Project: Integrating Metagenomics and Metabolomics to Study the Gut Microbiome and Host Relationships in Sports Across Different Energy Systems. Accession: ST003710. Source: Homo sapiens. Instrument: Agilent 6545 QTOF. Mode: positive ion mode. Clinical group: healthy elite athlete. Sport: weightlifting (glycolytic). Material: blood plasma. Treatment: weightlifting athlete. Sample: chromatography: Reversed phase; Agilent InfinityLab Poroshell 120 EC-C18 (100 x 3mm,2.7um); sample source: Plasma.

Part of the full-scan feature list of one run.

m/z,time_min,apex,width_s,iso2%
866.347,10.91,1.9e3,4,-
621.304,10.91,1.6e3,6,-
585.253,10.91,1.6e3,4,-
588.315,10.91,1.5e3,6,-
643.285,10.91,1.4e3,7,-
602.258,10.91,1.1e3,7,-
1001.656,10.92,3.1e3,4,-
240.101,10.92,2.1e3,5,-
536.283,10.92,1.6e3,5,-
386.327,10.92,1.4e3,10,-
398.327,10.94,6.7e3,8,-
590.322,10.94,5.3e3,3,-
524.296,10.94,1.4e3,7,-
480.346,10.94,1.3e3,13,-
820.527,10.94,1.2e3,7,-
582.296,10.96,5.8e3,4,-
586.310,10.96,4.7e3,3,-
643.258,10.96,3.5e3,6,-
633.229,10.96,2.7e3,5,-
526.328,10.96,2.6e3,4,-
1087.672,10.96,2.4e3,4,-
265.144,10.96,1.5e3,4,-
682.291,10.96,1.5e3,4,-
667.254,10.96,1.1e3,4,-
494.325,11.02,6.4e3,6,-
121.064,11.02,2.3e3,17,-
293.175,11.04,4.7e3,6,-
219.176,11.04,1.6e3,4,-
93.956,11.05,1.4e3,5,-
500.277,11.07,4.2e3,4,-
385.275,11.07,4.2e3,4,-
460.283,11.07,2.5e3,4,-
339.346,11.07,1.4e3,10,-
508.340,11.09,3.6e3,6,-
256.300,11.09,1.7e3,12,-
116.973,11.09,1.6e3,26,-
361.274,11.10,8.0e3,4,-
642.248,11.10,2.0e3,8,-
811.605,11.10,1.5e3,6,-
466.330,11.10,1.3e3,7,-
790.990,11.12,5.3e3,4,-
483.249,11.12,4.6e3,7,-
1083.640,11.12,4.4e3,5,-
817.956,11.12,2.9e3,4,-
604.292,11.12,2.8e3,7,95
557.788,11.12,2.4e3,3,-
588.314,11.12,2.4e3,7,-
1045.623,11.12,2.4e3,4,-
807.336,11.12,1.7e3,5,-
622.264,11.12,1.6e3,6,-
610.309,11.12,1.6e3,4,-
546.798,11.14,8.2e3,4,-
548.301,11.14,7.6e3,4,-
806.465,11.14,7.5e3,4,-
258.111,11.14,6.7e3,5,-
574.260,11.14,6.6e3,6,75
1068.633,11.14,6.2e3,4,-
532.321,11.14,5.2e3,4,-
539.313,11.14,4.2e3,4,-
865.340,11.14,4.2e3,7,-
531.325,11.14,4.0e3,4,-
281.296,11.14,3.8e3,4,-
637.419,11.14,3.1e3,5,-
615.263,11.14,2.9e3,7,50
799.482,11.14,2.8e3,4,-
591.263,11.14,2.5e3,5,-
578.257,11.14,2.1e3,5,-
572.298,11.14,1.7e3,5,-
312.030,11.14,1.5e3,6,-
1074.655,11.15,8.2e3,5,-
558.796,11.15,7.0e3,5,29
1090.128,11.15,7.0e3,5,-
803.986,11.15,5.2e3,5,-
818.463,11.15,4.9e3,4,-
166.063,11.15,2.8e3,4,-
802.989,11.15,2.6e3,5,-
240.100,11.15,2.6e3,5,-
843.460,11.15,1.5e3,4,-
570.291,11.15,1.3e3,4,-
526.330,11.17,6.8e3,4,-
1087.158,11.17,6.8e3,3,-
643.258,11.17,6.3e3,5,-
815.986,11.17,4.3e3,6,-
830.463,11.17,3.8e3,5,-
571.299,11.17,3.3e3,4,-
551.312,11.17,3.2e3,4,-
598.260,11.17,2.9e3,5,100
507.248,11.17,2.8e3,5,-
601.262,11.17,2.6e3,5,-
814.990,11.17,2.4e3,4,-
570.796,11.17,2.3e3,5,-
1099.154,11.17,2.0e3,4,-
889.341,11.17,1.8e3,5,-
612.314,11.17,1.4e3,6,-
829.450,11.17,1.4e3,6,-
628.292,11.17,1.4e3,4,-
823.479,11.17,1.3e3,5,-
641.261,11.17,1.2e3,5,-
556.322,11.17,1.2e3,5,-
586.309,11.19,6.6e3,5,-
